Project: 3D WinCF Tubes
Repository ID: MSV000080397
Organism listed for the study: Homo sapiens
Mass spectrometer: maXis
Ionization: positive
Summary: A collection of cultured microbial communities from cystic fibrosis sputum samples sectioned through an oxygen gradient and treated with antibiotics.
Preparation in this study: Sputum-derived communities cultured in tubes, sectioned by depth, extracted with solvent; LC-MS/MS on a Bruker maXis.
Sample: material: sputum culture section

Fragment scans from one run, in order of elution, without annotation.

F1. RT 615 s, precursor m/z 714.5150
577.518:100 269.099:41 575.509:41 184.071:36 308.149:29 381.154:25 480.347:24 340.210:23 307.077:23 289.069:19 279.089:18 125.000:17 113.130:16 185.090:16 221.085:16 382.215:16 280.148:16 95.082:15 576.552:15 325.094:15 143.135:14 205.088:14 498.341:14 576.509:14 263.088:14 398.180:14 189.087:14 260.225:14 283.074:14 454.300:14 109.093:14 219.059:14 591.607:14 81.063:14 217.087:14 492.268:14

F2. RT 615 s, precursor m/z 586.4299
211.054:100 213.077:71 177.087:44 267.122:37 193.047:33 193.121:27 584.591:18 98.135:17 209.075:16 335.218:16 179.069:16 214.077:15 460.315:15 121.059:15 107.049:15 137.055:15 204.098:15 309.176:15 165.049:14 289.170:14 531.375:14 119.042:14 228.122:14 281.297:14 151.070:14 195.066:14 149.055:14 179.097:14 133.055:14 223.100:14 163.081:13 183.062:13 131.850:13 253.060:13 277.145:13 438.291:13

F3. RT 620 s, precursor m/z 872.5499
872.547:100 813.550:28 184.068:15 390.185:14 344.186:13 306.981:12 606.403:12 870.672:12 869.665:11 806.546:11 465.276:10 447.249:10 812.530:10 808.576:9 334.166:8 350.152:8 689.646:8 608.454:7 208.124:7 372.186:7 464.268:7 206.138:7 303.823:7 309.165:7 371.217:7 732.542:7 147.093:7 792.542:7 812.024:7 151.984:7 360.132:7 432.189:7 818.534:6 280.168:6 507.283:6 609.440:6

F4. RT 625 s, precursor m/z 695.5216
320.146:100 321.149:25 692.464:23 256.132:12 693.468:10 274.143:8 302.137:8 184.072:7 376.210:6 394.221:6 257.134:5 395.229:5 233.080:5 292.150:4 322.198:4 338.157:4 303.138:4 251.085:4 223.100:4 360.200:4 507.346:4 275.115:4 275.147:4 238.153:3 247.133:3 278.968:3 640.534:3 320.295:3 228.139:3 150.110:3 322.122:3 252.121:3 133.085:3 180.102:3 213.098:3 279.180:3

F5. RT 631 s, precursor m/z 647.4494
647.451:100 264.266:51 535.320:18 265.271:12 536.326:11 282.278:8 252.265:7 254.073:6 644.643:6 423.199:5 632.623:5 424.198:5 181.042:5 293.298:5 262.249:5 405.182:4 269.245:4 637.971:4 181.186:4 283.284:4 350.334:4 260.127:4 517.326:4 147.045:4 182.059:4 645.528:4 184.066:4 205.123:4 239.228:4 266.269:4 490.394:4 152.109:4 302.826:4 615.323:4 362.187:4 373.238:4

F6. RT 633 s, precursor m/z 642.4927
253.069:100 181.047:76 209.080:33 235.059:20 163.072:17 207.064:17 181.082:16 535.318:15 254.070:15 272.087:14 236.060:13 182.048:11 271.079:10 164.073:9 145.061:9 227.130:8 236.106:8 225.070:8 147.045:8 135.078:7 135.046:7 255.190:7 423.191:7 136.878:7 284.265:7 118.070:7 191.073:7 253.102:7 295.188:7 479.299:7 319.269:7 101.065:7 283.298:7 210.086:7 124.090:6 149.138:6

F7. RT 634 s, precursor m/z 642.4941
253.071:100 163.072:46 207.064:46 235.058:35 181.047:26 271.081:19 181.087:19 137.129:18 254.076:16 135.038:16 209.078:16 161.058:15 264.270:15 271.128:12 179.081:11 415.311:10 177.108:10 253.136:10 182.084:10 383.194:10 573.471:10 115.074:10 265.267:10 276.123:10 107.078:10 124.037:10 313.279:10 522.513:10 164.073:9 131.068:9 170.029:9 261.253:9 165.106:9 423.187:9 507.401:9 254.260:8

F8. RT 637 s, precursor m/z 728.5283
297.093:100 279.083:95 184.072:72 589.515:36 233.076:33 280.085:32 728.524:32 336.152:29 251.086:24 207.097:23 669.424:23 120.963:23 290.135:22 298.100:22 717.543:19 279.116:19 619.411:18 72.984:16 101.065:16 66.939:16 252.096:15 632.458:15 223.132:15 164.004:15 409.255:15 262.075:15 299.104:15 337.158:15 130.161:14 149.014:14 401.239:13 183.096:13 237.133:13 247.237:13 337.261:13 442.234:13

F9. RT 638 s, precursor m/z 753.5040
184.070:100 101.067:14 146.979:10 694.515:9 695.450:8 253.066:8 164.006:8 724.487:7 394.214:7 551.494:7 172.105:7 421.261:6 99.076:6 571.461:6 645.412:6 101.089:6 175.123:6 435.369:6 365.121:6 348.116:6 615.569:6 387.280:5 577.522:5 272.209:5 467.373:5 478.237:5 120.978:5 320.106:5 614.514:5 161.122:5 145.981:5 510.381:5 552.508:5 253.113:5 437.258:5 200.123:5

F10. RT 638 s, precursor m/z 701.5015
701.503:100 184.072:31 320.154:25 119.081:24 256.129:24 669.425:23 302.148:20 91.045:19 235.061:19 221.132:17 135.097:17 224.101:16 589.378:16 120.083:16 166.123:16 175.173:16 605.551:16 206.135:16 248.018:16 233.179:16 170.183:15 191.137:15 477.258:15 149.035:15 653.450:15 427.342:14 217.778:14 533.355:14 698.610:14 136.076:14 691.911:14 209.083:14 162.062:13 227.126:13 522.443:13 174.939:13

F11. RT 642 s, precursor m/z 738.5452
738.546:100 184.070:40 735.499:19 617.518:12 185.072:11 164.006:11 563.346:10 175.123:9 348.136:9 683.502:9 219.103:8 162.796:8 671.624:8 144.962:8 226.952:8 348.839:7 367.152:7 419.370:7 404.246:7 89.051:7 643.514:7 101.065:7 117.085:7 280.097:7 618.503:7 86.090:7 124.996:7 322.129:7 120.960:7 185.100:7 630.399:6 675.465:6 699.466:6 312.294:6 681.596:6 457.226:6

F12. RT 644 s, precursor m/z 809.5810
184.069:100 809.588:85 200.117:63 806.571:58 807.554:55 738.545:42 175.125:33 805.506:33 749.505:29 807.547:29 623.503:28 751.499:27 747.478:27 741.568:24 739.546:22 783.549:21 87.044:20 705.538:19 575.369:19 306.273:18 313.201:18 157.113:18 229.137:18 310.280:17 261.164:17 723.512:17 806.494:17 410.852:17 411.263:16 117.090:16 284.704:16 749.566:16 203.122:15 146.983:15 207.991:15 616.599:15

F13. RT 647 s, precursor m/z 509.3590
509.356:100 282.281:17 325.938:16 397.233:16 507.464:15 168.082:14 398.228:14 325.217:13 111.106:13 307.082:12 191.096:12 254.266:12 175.110:11 469.315:11 361.167:10 451.249:10 191.146:10 283.254:10 285.104:10 430.117:10 323.193:9 318.803:9 293.101:9 427.199:8 504.882:8 200.872:8 329.158:8 437.392:8 449.325:8 475.450:8 377.027:7 506.478:7 470.339:7 397.291:7 286.115:6

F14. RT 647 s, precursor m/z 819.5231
819.523:100 184.070:57 816.565:40 817.569:39 283.265:30 283.116:20 323.112:19 264.264:18 185.071:15 815.539:15 281.112:13 318.161:13 368.140:12 617.598:12 379.178:12 374.162:12 760.535:12 454.278:11 695.452:11 283.298:11 308.104:11 312.295:11 122.089:10 445.264:10 203.133:10 274.115:10 591.485:10 618.498:10 783.419:10 288.160:10 473.419:10 295.280:10 644.409:10 817.665:10 124.995:10 339.286:10

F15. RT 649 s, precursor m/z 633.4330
633.430:100 521.313:41 631.406:22 195.077:15 105.061:15 630.586:15 630.603:15 252.266:15 352.261:14 527.354:14 576.497:14 631.576:14 370.038:14 101.062:13 631.482:13 306.271:12 447.228:11 222.222:11 510.342:11 221.132:11 268.255:11 613.491:11 144.073:11 209.109:10 292.282:10 295.123:10 298.270:10 175.079:10 232.127:10 407.271:10 477.311:10 552.509:10 110.108:10 290.219:10 466.223:10 110.065:9

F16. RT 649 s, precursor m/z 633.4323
633.432:100 521.299:31 522.314:12 207.098:11 577.353:10 404.711:10 351.086:9 282.282:9 339.286:9 327.342:9 347.260:9 523.317:9 597.421:9 97.076:8 99.072:8 264.267:8 293.220:8 394.190:8 587.439:8 510.781:8 631.598:8 196.074:8 149.053:8 517.357:8 252.275:8 371.193:7 337.260:7 435.265:7 572.650:7 147.006:7 265.264:7 411.244:7 476.286:7 630.555:7 188.895:7 239.047:7

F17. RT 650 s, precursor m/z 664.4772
662.492:100 552.345:26 664.481:21 251.770:15 550.362:14 260.135:14 227.202:14 306.155:13 313.198:13 618.582:13 226.943:13 252.274:13 552.498:13 551.379:13 87.092:12 281.287:12 438.244:12 502.387:12 594.534:12 278.135:11 393.113:11 264.267:11 303.715:11 311.220:11 380.201:11 526.500:11 303.947:11 105.061:11 537.522:11 661.494:11 307.137:11 336.217:11 661.648:11 90.971:10 127.108:10 189.088:10

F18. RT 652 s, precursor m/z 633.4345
633.434:100 521.310:33 264.264:22 577.357:17 523.315:17 195.063:16 241.072:14 631.565:13 522.307:12 579.379:11 153.084:11 223.065:11 121.064:10 253.098:10 242.080:10 172.153:9 263.255:9 283.278:9 464.406:9 268.265:9 151.125:8 282.268:8 437.197:8 508.221:8 101.059:8 117.087:8 155.073:8 245.156:8 296.128:8 393.189:8 447.226:8 337.868:8 410.081:8 239.090:8 337.137:8 390.242:8

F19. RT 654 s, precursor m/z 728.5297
279.084:100 353.158:30 280.087:21 235.097:16 184.086:12 184.071:12 297.100:10 447.277:10 255.086:10 541.402:9 685.423:9 616.406:8 189.089:7 336.149:7 644.606:7 191.066:7 318.207:7 410.227:7 253.186:7 225.079:7 77.033:7 296.939:7 205.081:6 264.184:6 679.524:6 233.024:6 233.080:6 281.080:6 124.081:6 628.516:6 262.150:6 465.305:6 409.225:6 239.106:6 617.390:6 121.088:6

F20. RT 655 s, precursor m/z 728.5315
279.085:100 353.160:57 207.101:30 297.094:29 409.215:28 184.072:27 235.095:26 353.200:26 261.074:16 189.089:16 591.529:15 589.519:15 233.074:14 336.146:14 587.536:13 251.084:12 410.215:12 281.094:12 467.284:11 539.356:11 352.709:10 617.402:10 661.016:10 189.158:10 118.096:10 253.256:10 338.211:10 265.254:10 251.108:10 618.394:10 354.167:9 406.245:9 120.967:9 605.550:9 291.161:9 621.351:9

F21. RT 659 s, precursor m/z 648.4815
264.266:100 286.140:29 265.266:27 406.218:23 282.276:23 378.222:20 646.613:19 322.161:18 190.122:15 416.272:11 332.146:11 304.150:11 378.260:10 379.233:10 123.115:10 244.126:10 225.072:10 252.264:10 228.130:9 332.226:9 222.123:9 381.276:9 94.857:9 253.267:9 309.196:9 258.147:8 265.312:8 407.224:8 101.069:8 245.109:8 375.253:8 86.090:8 227.101:8 229.110:8 492.372:8 99.915:8

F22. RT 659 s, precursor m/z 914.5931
914.593:100 418.184:30 378.191:23 124.090:21 440.214:21 847.611:21 387.289:20 478.196:20 96.858:19 273.917:19 721.552:19 378.243:18 321.125:18 601.480:17 344.180:17 332.179:17 421.188:17 657.360:16 474.236:16 619.521:16 633.408:16 186.129:15 95.080:15 910.622:15 838.623:15 333.114:15 381.150:15 579.099:15 150.924:14 436.190:14 551.330:14 751.831:14 912.230:14 912.602:14 781.587:14 356.185:14

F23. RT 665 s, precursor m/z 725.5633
279.084:100 297.095:58 294.130:36 353.159:33 237.077:27 233.079:20 340.212:17 262.071:17 289.139:17 261.076:16 322.197:16 298.095:16 452.333:16 409.219:15 290.139:14 294.178:14 465.283:13 336.144:13 255.080:12 197.083:12 295.134:12 244.769:12 218.094:11 206.132:11 260.022:11 410.211:11 284.147:11 325.172:11 66.893:10 246.071:10 308.155:10 280.086:10 294.218:10 471.348:10 266.145:10 354.177:10

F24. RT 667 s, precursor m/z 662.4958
662.495:100 660.645:24 550.373:21 282.283:15 438.244:11 133.090:10 285.910:10 350.315:10 660.500:10 308.103:9 353.205:9 413.913:9 427.359:9 162.994:9 273.164:9 101.066:8 124.076:8 216.179:8 265.280:8 502.276:8 532.505:8 337.153:8 424.360:8 478.331:8 341.303:8 496.261:8 220.208:8 301.157:8 330.804:7 660.437:7 206.087:7 222.847:7 383.337:7 264.278:7 358.203:7 623.466:7

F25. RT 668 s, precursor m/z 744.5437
744.539:100 604.542:60 742.528:55 603.533:49 605.553:44 184.071:25 606.534:21 251.093:19 109.093:18 119.083:17 83.080:16 111.114:16 269.100:15 253.067:14 136.084:13 337.279:13 281.150:13 687.486:12 254.066:12 632.408:12 135.132:12 95.080:12 124.999:12 554.417:12 475.294:11 164.147:11 209.072:11 255.072:11 240.232:11 685.515:11 129.086:11 147.009:11 310.982:10 363.202:10 555.822:10 317.169:10

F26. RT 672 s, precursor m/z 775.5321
775.530:100 184.070:49 264.094:25 721.479:22 146.981:21 597.481:20 756.555:18 773.543:17 111.089:16 379.203:15 773.610:15 138.090:14 575.490:14 343.311:14 152.080:13 181.979:13 317.335:13 737.765:13 299.297:13 759.121:13 386.160:13 714.474:13 284.249:12 335.201:12 492.907:12 338.134:12 385.268:12 304.152:12 308.097:12 431.297:12 631.554:12 661.625:12 772.683:12 575.346:11 147.093:11 193.083:11

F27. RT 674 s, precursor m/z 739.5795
251.088:100 269.099:83 308.147:36 306.130:20 381.222:15 258.148:12 205.081:10 252.091:9 233.078:9 181.045:8 404.206:7 270.104:7 309.146:7 672.620:7 324.142:7 307.138:6 288.126:6 326.159:6 630.406:6 164.009:6 184.069:5 290.135:5 737.512:5 736.498:5 223.092:5 736.459:5 348.147:5 327.155:4 177.102:4 188.083:4 244.130:4 177.081:4 697.473:4 239.096:4 329.123:4 683.487:4

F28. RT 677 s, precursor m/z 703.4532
703.451:100 701.496:36 223.093:17 398.400:15 193.046:15 504.782:15 210.214:15 136.079:15 120.086:14 145.926:14 603.558:14 184.069:14 701.431:14 383.286:13 87.037:13 184.095:13 334.113:13 648.440:12 342.287:12 589.474:12 612.613:12 508.223:12 701.371:12 685.452:12 599.916:11 255.226:11 463.209:11 594.391:11 122.093:11 186.078:11 463.838:11 700.589:11 589.358:11 591.415:11 364.257:10 475.284:10

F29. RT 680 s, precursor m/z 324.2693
324.267:100 112.017:17 101.020:16 184.087:14 87.010:14 132.082:13 158.070:12 280.163:11 99.020:11 287.221:11 202.073:10 294.125:10 236.951:9 186.097:8 253.169:8 107.013:8 322.161:7 113.022:6 181.113:6 284.164:5

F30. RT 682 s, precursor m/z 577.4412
577.441:100 575.429:21 327.338:19 574.501:17 521.311:16 252.275:15 282.080:15 310.308:15 375.094:15 550.971:15 101.071:14 536.421:14 575.376:14 574.571:13 376.358:13 321.188:13 552.544:13 121.024:12 295.177:12 339.282:12 464.995:12 574.431:12 519.348:11 457.272:11 188.155:11 237.233:11 320.088:11 313.232:10 237.144:10 299.317:10 437.191:10 536.384:10 207.172:9 391.034:9 537.392:9 312.329:9

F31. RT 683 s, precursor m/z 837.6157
346.159:100 364.172:56 318.168:27 347.165:25 782.549:23 476.296:20 101.066:18 365.175:18 295.117:17 833.531:15 834.547:15 780.553:15 300.154:14 781.561:14 835.575:14 278.117:12 477.298:12 277.106:11 341.177:11 184.069:11 305.161:11 650.547:11 131.029:10 177.130:10 775.578:10 835.687:10 359.034:9 834.683:9 607.496:9 774.505:9 277.183:9 283.136:9 318.237:9 565.313:9 803.467:9 233.169:9

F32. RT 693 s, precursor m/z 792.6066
184.069:100 649.522:43 164.002:38 709.373:29 788.614:22 789.509:20 166.092:17 351.088:17 109.094:16 357.288:16 668.399:16 790.533:16 223.137:15 264.170:15 569.001:15 48.990:15 341.298:15 697.616:15 120.965:14 506.244:14 153.162:14 712.391:14 132.096:13 216.920:13 650.514:13 159.086:13 190.017:13 339.281:13 507.394:13 747.500:13 338.228:12 518.121:12 687.514:12 790.654:12 407.294:12 465.342:12

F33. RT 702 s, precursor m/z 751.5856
320.148:100 709.388:74 292.158:35 710.390:33 274.144:31 712.383:24 711.381:22 450.294:22 321.146:19 101.067:19 146.979:15 302.132:15 102.075:15 253.073:14 203.119:14 228.156:14 611.552:14 737.418:14 747.498:14 184.074:13 343.265:13 235.063:13 297.091:13 330.120:12 246.150:12 747.650:12 749.542:12 194.115:11 209.078:11 529.811:11 538.448:11 563.415:11 303.132:11 605.567:11 634.564:11 319.831:10

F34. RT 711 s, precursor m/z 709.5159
124.082:100 125.079:27 707.529:17 474.323:14 530.396:13 124.056:12 328.973:11 174.111:10 643.584:10 184.069:10 586.420:10 291.242:10 306.336:10 706.527:10 463.042:9 91.973:9 453.692:9 127.080:9 123.090:9 409.210:9 439.288:9 587.438:9 639.566:8 126.062:8 521.411:8 313.658:8 594.402:8 650.446:8 707.454:8 621.447:8 162.044:8 368.883:8 450.990:8 588.431:7 642.022:7 462.469:7

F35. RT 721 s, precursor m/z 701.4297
645.368:100 646.371:41 647.367:15 625.387:8 496.266:8 307.106:7 645.464:7 299.063:6 552.606:6 616.576:6 155.036:6 229.147:6 341.016:6 82.937:6 570.336:6 371.102:6 596.309:6 95.082:5 295.926:5 228.047:5 568.328:5 87.053:5 138.972:5 161.149:5 363.270:5 512.257:5 697.570:5 284.275:5 625.473:5 350.115:5 359.121:5 513.251:5 578.492:5 661.015:5 254.126:5 285.224:5

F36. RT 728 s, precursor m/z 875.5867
875.587:100 873.627:40 872.629:35 124.085:22 323.112:15 510.314:13 379.171:13 305.096:13 808.574:12 873.482:9 809.593:8 760.602:8 324.115:8 871.629:7 362.166:7 511.335:7 95.079:7 182.054:7 384.760:7 815.574:7 825.986:7 213.017:7 301.164:7 872.747:7 249.113:6 107.057:6 287.998:6 332.144:6 504.088:6 422.189:6 333.293:6 399.180:6 418.238:6 263.135:6 576.965:6 288.150:6

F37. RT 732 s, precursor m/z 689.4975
689.494:100 577.370:50 283.269:16 620.531:15 365.261:15 447.228:11 686.540:11 687.529:11 239.985:11 243.298:11 557.021:11 354.985:11 321.908:11 127.122:10 221.043:10 264.261:10 167.873:10 586.403:10 336.352:10 579.554:10 239.062:10 215.186:9 247.089:9 319.229:9 333.209:9 543.007:9 578.369:9 619.513:9 686.674:9 240.065:9 358.970:9 504.492:9 578.420:9 253.106:9 537.605:9 115.091:9

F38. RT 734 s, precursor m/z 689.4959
689.491:100 577.366:36 223.055:14 578.380:13 466.245:11 250.180:10 86.097:8 342.004:8 467.253:7 227.123:7 240.056:7 190.036:7 253.942:7 355.236:7 247.052:7 261.168:7 336.002:7 465.300:7 687.522:7 177.049:7 258.061:7 465.235:7 139.073:6 213.010:6 405.335:6 576.638:6 628.619:6 107.046:6 460.300:6 686.644:6 687.610:6 176.058:6 221.132:6 497.001:6 571.932:6 632.528:6

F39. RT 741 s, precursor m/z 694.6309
691.514:100 692.519:63 579.384:14 694.628:12 122.935:9 117.085:8 542.079:8 580.386:8 581.388:8 351.774:8 652.594:8 283.262:7 593.587:7 120.963:7 226.949:7 692.260:7 243.222:7 339.870:7 165.114:6 310.311:6 295.890:6 479.008:6 340.993:6 691.643:6 293.130:6 505.505:6 690.666:6 454.835:6 467.728:6 635.515:6 691.079:6 230.984:5 298.979:5 635.445:5 283.958:5 312.296:5

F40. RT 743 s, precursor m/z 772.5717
772.571:100 335.216:34 101.069:29 628.541:29 443.274:27 627.532:25 391.279:24 164.008:22 184.067:22 711.497:17 381.150:16 322.213:15 317.279:15 195.008:15 294.130:15 176.061:14 104.004:14 177.084:14 479.978:14 606.549:14 165.085:14 264.922:14 285.100:14 119.083:13 120.961:13 374.038:13 567.047:13 233.028:12 358.162:12 425.297:12 447.293:12 105.063:12 177.160:12 354.167:12 361.277:12 151.074:11
